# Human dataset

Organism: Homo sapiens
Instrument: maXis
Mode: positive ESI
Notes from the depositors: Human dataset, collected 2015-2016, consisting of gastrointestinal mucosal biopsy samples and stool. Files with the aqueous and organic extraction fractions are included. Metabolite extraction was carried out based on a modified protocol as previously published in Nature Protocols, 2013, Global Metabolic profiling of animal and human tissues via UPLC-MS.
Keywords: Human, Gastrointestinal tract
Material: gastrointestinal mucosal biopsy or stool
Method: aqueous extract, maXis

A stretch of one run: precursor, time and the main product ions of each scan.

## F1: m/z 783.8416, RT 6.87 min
Mass height
104.0501 23.4
110.0697 39.0
120.0800 100.0
121.0847 24.0
129.1012 75.0
136.0760 30.6
159.0880 27.2
215.1406 33.3
216.0979 28.4
716.4360 32.0

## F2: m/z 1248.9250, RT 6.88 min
Mass height
110.0732 53.2
120.0806 100.0
136.0738 54.4
189.1210 37.5
204.0847 78.2
216.1032 31.5
226.1166 38.4
284.1225 33.3
656.3352 35.4
685.3693 38.0

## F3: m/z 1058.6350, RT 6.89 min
Mass height
110.0706 57.5
120.0780 57.5
129.1012 100.0
171.1119 32.4
186.1203 30.0
237.1331 43.2
240.1018 34.0
244.0841 31.2
292.1653 27.5
357.2159 27.9

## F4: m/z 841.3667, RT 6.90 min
Mass height
110.0701 100.0
120.0789 93.1
129.1007 92.8
136.0749 77.0
185.1635 46.5
209.1066 37.3
212.1024 45.5
213.0880 36.6
237.1370 37.1
350.2135 38.1

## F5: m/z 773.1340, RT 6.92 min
Mass height
104.0516 35.0
110.0705 37.1
120.0797 86.8
129.1023 100.0
136.0757 27.3
155.0824 30.7
159.0919 43.3
233.1665 26.2
245.0963 70.8
344.1623 29.6

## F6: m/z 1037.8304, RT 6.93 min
Mass height
101.0711 52.9
104.0537 62.3
120.0796 50.0
129.1019 89.6
147.1132 51.0
159.0879 55.2
245.0952 100.0
345.1667 45.0
542.2264 44.0
1037.8195 43.5

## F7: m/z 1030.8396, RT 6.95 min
Mass height
104.0523 34.6
120.0794 66.7
147.1108 35.1
159.0917 100.0
245.0961 80.4
344.1628 64.3
347.2321 43.8
475.2867 35.2
574.3455 29.6
737.4081 26.4

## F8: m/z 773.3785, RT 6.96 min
Mass height
110.0704 82.5
120.0797 100.0
129.1020 62.1
136.0760 26.3
141.0611 19.2
155.1190 17.1
159.0899 40.5
201.1198 21.8
231.1113 20.1
267.1034 17.7

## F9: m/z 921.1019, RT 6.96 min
Mass height
104.0522 36.3
110.0712 100.0
120.0800 59.4
129.1017 100.0
136.0760 81.2
159.0906 70.2
185.0958 38.7
212.1052 40.4
217.1315 38.0
241.0860 37.8

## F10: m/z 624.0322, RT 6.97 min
Mass height
393.9712 3.4
413.9758 2.2
415.9738 2.3
455.9873 3.1
475.9937 2.9
477.9878 5.6
540.0059 12.3
558.0146 3.4
622.0311 100.0
624.0323 2.6

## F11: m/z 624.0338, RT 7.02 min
Mass height
393.9717 4.6
413.9776 2.6
455.9864 3.1
475.9920 4.8
477.9895 6.7
540.0064 16.0
541.0094 2.7
558.0161 5.8
622.0297 100.0
624.0328 3.0

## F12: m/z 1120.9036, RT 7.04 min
Mass height
120.0789 100.0
129.1009 57.2
133.0598 45.3
136.0741 61.4
201.1264 43.0
235.1004 36.6
244.0932 96.2
246.1074 37.9
357.1750 40.7
470.2255 43.4

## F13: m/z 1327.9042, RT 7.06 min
Mass height
120.0830 61.3
129.1014 100.0
136.0759 38.9
189.1227 34.9
231.0984 39.9
275.1689 74.5
367.1695 44.1
514.1996 35.1
654.8344 42.5
712.3647 43.6

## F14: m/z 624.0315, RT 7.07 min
Mass height
393.9695 4.1
415.9734 2.9
455.9869 3.1
475.9928 2.9
477.9884 6.8
540.0056 12.7
541.0070 2.3
558.0167 5.1
622.0290 100.0
624.0332 2.9

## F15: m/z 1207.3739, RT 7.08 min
Mass height
120.0801 77.0
129.1015 100.0
132.0791 33.8
136.0756 42.2
155.0832 38.1
159.0920 35.8
185.1230 30.8
275.1630 30.4
877.1229 32.1
943.5034 30.6

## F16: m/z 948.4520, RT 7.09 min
Mass height
110.0709 21.0
120.0810 66.9
129.1009 57.1
132.0771 19.4
136.0753 43.1
159.0924 100.0
199.1061 22.6
215.1406 18.8
568.3074 19.2
729.4264 18.8

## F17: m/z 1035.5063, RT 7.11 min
Mass height
102.0551 42.5
120.0796 87.4
129.1001 59.4
159.0916 100.0
245.0963 45.4
246.1866 55.6
344.1680 69.1
357.1434 53.5
542.2241 46.6
741.8457 44.2

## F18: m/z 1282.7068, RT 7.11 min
Mass height
120.0797 75.5
129.1020 65.2
133.0593 62.0
136.0746 80.1
226.1155 57.4
229.0824 59.6
244.0945 100.0
357.1468 58.8
375.1942 50.7
470.2254 74.5

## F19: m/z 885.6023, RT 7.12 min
Mass height
110.0702 25.2
120.0805 73.1
129.1014 100.0
136.0750 39.7
159.0895 45.1
200.1382 17.5
213.0862 29.0
237.1264 19.2
242.1514 17.1
286.1346 26.4

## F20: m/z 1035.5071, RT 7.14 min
Mass height
110.0655 40.2
120.0793 100.0
129.1009 31.2
136.0746 57.0
159.0925 66.3
173.1251 28.2
240.1330 35.6
259.1007 31.6
414.1894 32.3
622.0282 32.6

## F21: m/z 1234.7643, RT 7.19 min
Mass height
110.0714 38.5
120.0799 100.0
129.1003 47.7
136.0758 70.5
189.1217 27.4
199.0683 26.6
284.1304 26.4
312.1602 31.5
645.8283 28.6
713.1357 26.9

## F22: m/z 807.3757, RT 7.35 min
Mass height
101.0663 39.6
110.0717 35.2
120.0803 97.7
129.1012 100.0
136.0742 58.7
137.0814 31.2
159.0911 62.9
186.1259 51.5
217.1319 43.1
270.1582 32.4

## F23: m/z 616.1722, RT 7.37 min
Mass height
131.0948 5.7
345.9146 5.8
498.1526 5.8
540.0085 8.0
557.1646 37.1
557.2256 9.0
558.0352 5.8
558.1617 24.3
614.1863 13.0
616.1768 100.0

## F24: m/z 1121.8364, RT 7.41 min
Mass height
129.1019 54.5
136.0751 86.0
204.1352 56.2
217.0625 61.8
284.1917 51.6
326.1690 100.0
454.2166 52.2
794.4068 65.0
907.4736 59.4
1021.5756 55.0

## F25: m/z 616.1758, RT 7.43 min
Mass height
498.1478 4.7
499.1487 1.4
543.1387 1.5
555.1655 3.5
556.1722 2.6
557.1622 48.7
558.1663 20.4
559.1666 4.6
614.1783 9.4
616.1755 100.0

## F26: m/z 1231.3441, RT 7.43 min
Mass height
129.0985 12.4
130.0601 11.1
571.1747 24.3
613.1699 12.9
615.1708 100.0
616.1786 78.9
617.1740 12.4
622.0327 14.8
1229.3481 12.4
1231.3380 33.5

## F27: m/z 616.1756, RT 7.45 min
Mass height
498.1489 3.3
499.1529 1.0
543.1468 1.1
555.1678 4.1
556.1669 1.7
557.1634 44.8
558.1647 20.6
559.1681 4.0
614.1795 9.1
616.1761 100.0

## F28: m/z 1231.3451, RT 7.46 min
Mass height
120.0805 12.2
136.0759 13.1
498.1559 15.4
571.1750 19.6
572.1783 9.6
613.1772 12.7
615.1688 100.0
616.1663 69.3
617.1805 27.3
1231.3300 39.3

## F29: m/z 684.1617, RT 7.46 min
Mass height
129.0998 32.3
521.1403 100.0
522.1384 76.5
539.1548 24.1
579.1398 27.2
594.1683 89.1
622.0391 27.2
638.1624 45.7
656.1593 94.4
658.1695 22.1

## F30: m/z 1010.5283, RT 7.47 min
Mass height
120.0800 100.0
129.1013 40.8
136.0759 87.1
244.0927 36.0
276.1299 38.4
315.1324 45.0
326.1706 69.5
525.2744 34.4
616.1778 34.7
794.3984 32.2

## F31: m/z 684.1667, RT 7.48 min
Mass height
129.1041 25.3
136.0737 24.9
521.1406 100.0
522.1423 31.8
539.1479 18.9
579.1382 17.2
594.1685 59.6
612.1763 21.1
638.1569 17.3
656.1707 56.3

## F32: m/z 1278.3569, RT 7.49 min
Mass height
326.1739 11.1
498.1558 11.2
571.1752 14.7
613.1622 11.8
615.1677 100.0
616.1713 97.6
617.1788 22.9
1231.3391 33.0
1232.3464 37.6
1233.3462 18.0

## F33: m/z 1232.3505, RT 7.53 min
Mass height
129.1011 10.2
571.1767 35.5
572.1839 10.8
597.1575 14.1
613.1709 8.7
615.1700 100.0
616.1722 37.8
617.1721 18.5
1230.3190 10.1
1232.3513 25.3

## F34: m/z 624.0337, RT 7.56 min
Mass height
331.9554 1.9
393.9692 4.3
413.9763 2.6
455.9875 3.5
475.9935 3.5
477.9888 5.5
540.0054 14.8
558.0179 4.8
622.0296 100.0
624.0320 2.3

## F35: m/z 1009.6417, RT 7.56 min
Mass height
120.0809 100.0
129.1024 98.7
136.0758 89.5
183.1499 37.6
201.1200 36.2
204.1335 49.4
244.0943 45.2
315.1292 51.3
326.1744 68.7
794.4029 37.7

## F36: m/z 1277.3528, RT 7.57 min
Mass height
120.0830 31.3
132.1026 19.9
498.1441 21.5
571.1775 42.0
615.1688 100.0
616.1771 55.4
617.1747 47.4
1231.3549 52.1
1232.3516 69.6
1233.3300 22.3

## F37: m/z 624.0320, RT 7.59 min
Mass height
393.9679 3.8
415.9699 2.6
455.9888 2.4
475.9931 4.0
477.9899 5.8
540.0054 14.2
541.0087 2.5
558.0157 4.6
622.0291 100.0
624.0325 3.4

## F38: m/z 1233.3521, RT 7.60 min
Mass height
129.0968 19.6
211.1446 22.6
571.1799 26.7
572.1827 23.8
615.1635 81.7
616.1698 100.0
617.1755 25.9
1231.3210 32.3
1231.3522 24.7
1233.3651 27.1

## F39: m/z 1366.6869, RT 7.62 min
Mass height
120.0806 39.1
136.0743 41.9
284.0717 41.4
302.0815 57.0
415.1656 61.1
433.1724 55.6
484.2518 100.0
616.1755 31.6
644.2896 35.2
874.3942 29.5

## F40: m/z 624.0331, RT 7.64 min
Mass height
393.9713 4.0
415.9734 3.1
455.9884 3.0
475.9935 5.4
477.9896 7.2
540.0074 15.2
541.0110 2.6
558.0163 7.4
622.0294 100.0
624.0356 3.1

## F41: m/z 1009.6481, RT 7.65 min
Mass height
120.0799 95.0
129.1015 100.0
136.0754 76.7
171.1119 52.0
211.1435 47.6
216.0960 69.4
244.0920 51.1
314.1124 47.4
315.1348 45.5
326.1711 47.6

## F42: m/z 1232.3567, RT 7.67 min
Mass height
120.0787 38.1
129.1032 25.9
171.1094 19.8
241.0984 20.9
500.2694 21.2
571.1837 19.7
615.1706 100.0
616.1697 58.3
622.0324 22.6
1232.3514 30.5

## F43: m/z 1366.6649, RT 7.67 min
Mass height
272.1750 40.5
284.0684 51.7
302.0794 67.4
320.0908 42.9
415.1630 44.7
433.1736 50.2
484.2458 100.0
485.2554 40.7
562.2155 40.5
644.2839 38.8

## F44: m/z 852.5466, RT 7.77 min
Mass height
110.0716 41.1
120.0799 77.7
129.1013 100.0
136.0740 73.1
159.0934 42.5
181.0934 36.8
201.1285 34.9
243.1290 39.3
252.1574 38.5
717.3543 35.5

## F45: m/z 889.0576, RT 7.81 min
Mass height
110.0721 23.9
120.0804 78.8
129.1033 100.0
136.0789 28.4
159.0944 49.2
185.0922 23.1
201.1244 23.8
213.0896 34.7
226.1551 26.1
616.1835 29.7

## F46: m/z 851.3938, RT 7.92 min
Mass height
101.0694 2.8
120.0805 4.6
129.1006 12.5
136.0759 3.5
159.0899 3.7
195.0717 2.3
312.1604 2.3
437.1928 100.0
438.1940 23.3
439.1971 4.3

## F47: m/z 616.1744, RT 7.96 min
Mass height
369.9147 2.0
498.1449 3.6
555.1697 4.7
556.1679 3.7
557.1639 44.8
558.1640 23.6
559.1722 3.2
559.2692 1.9
614.1840 8.8
616.1744 100.0

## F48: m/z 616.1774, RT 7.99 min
Mass height
152.0581 2.7
498.1511 5.1
543.1510 2.2
555.1692 5.5
556.7012 2.2
557.1624 38.3
558.1705 18.9
559.1717 6.5
614.1832 12.1
616.1766 100.0

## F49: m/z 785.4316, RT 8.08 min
Mass height
120.0816 100.0
129.1018 87.2
159.0889 44.1
173.1275 47.2
187.1089 36.0
213.1562 35.8
216.0999 34.8
228.1289 36.5
241.0811 46.9
243.1389 44.1

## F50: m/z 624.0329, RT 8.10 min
Mass height
331.9534 2.4
393.9690 4.2
413.9787 3.0
455.9897 3.5
475.9928 4.4
477.9886 6.2
540.0060 17.1
558.0160 5.8
622.0289 100.0
624.0361 3.3

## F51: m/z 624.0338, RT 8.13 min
Mass height
393.9711 4.5
413.9763 3.4
415.9719 2.9
455.9865 3.5
475.9958 4.1
477.9884 7.7
540.0061 16.4
558.0169 6.3
622.0290 100.0
624.0344 3.7

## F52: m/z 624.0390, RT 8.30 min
Mass height
393.9691 4.8
413.9788 3.6
415.9715 3.1
455.9888 3.1
475.9925 4.0
477.9894 6.3
540.0072 17.0
558.0143 5.7
622.0300 100.0
624.0332 3.1

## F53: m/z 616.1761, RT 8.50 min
Mass height
158.8324 10.1
295.0640 8.5
312.9597 7.4
349.9615 8.1
540.0042 8.4
555.1876 10.2
557.1635 70.8
558.1659 19.6
614.1820 22.9
616.1732 100.0

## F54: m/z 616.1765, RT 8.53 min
Mass height
110.0745 9.2
243.1688 6.6
337.2793 7.4
498.1560 8.4
555.1646 8.2
557.1623 53.4
558.0189 6.7
558.1693 19.8
614.1700 10.9
616.1773 100.0

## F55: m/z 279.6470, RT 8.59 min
Mass height
104.1072 38.1
112.9902 46.9
131.0005 23.5
136.9308 36.0
156.8908 23.3
162.9479 35.2
166.0667 32.2
184.0730 100.0
192.9567 22.6
210.9620 25.1

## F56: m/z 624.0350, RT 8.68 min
Mass height
393.9697 3.7
415.9744 3.5
455.9872 3.5
475.9939 4.7
477.9901 6.6
540.0055 17.4
541.0087 3.2
558.0180 7.0
622.0292 100.0
624.0352 3.3

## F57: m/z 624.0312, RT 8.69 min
Mass height
393.9693 3.8
415.9738 2.7
455.9861 3.6
475.9954 3.4
477.9882 6.0
540.0049 15.9
541.0050 2.3
558.0142 5.8
622.0289 100.0
624.0334 2.8

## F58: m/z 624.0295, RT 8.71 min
Mass height
331.9542 3.1
393.9710 4.9
413.9763 3.1
455.9856 3.2
475.9907 3.8
477.9879 7.9
540.0063 16.3
558.0156 4.6
622.0292 100.0
624.0330 3.1

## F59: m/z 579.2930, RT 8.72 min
Mass height
155.0097 56.3
162.0213 23.9
175.1437 14.2
179.0453 20.2
196.0049 14.8
245.2237 15.2
262.9502 15.4
308.0801 17.2
489.2495 15.2
577.3947 100.0

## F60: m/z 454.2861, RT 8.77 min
Mass height
98.9817 3.4
123.1143 3.8
155.0070 7.8
173.0170 3.3
239.2306 3.2
282.2760 14.5
283.2755 2.9
313.2689 100.0
314.2727 19.2
315.2766 3.5
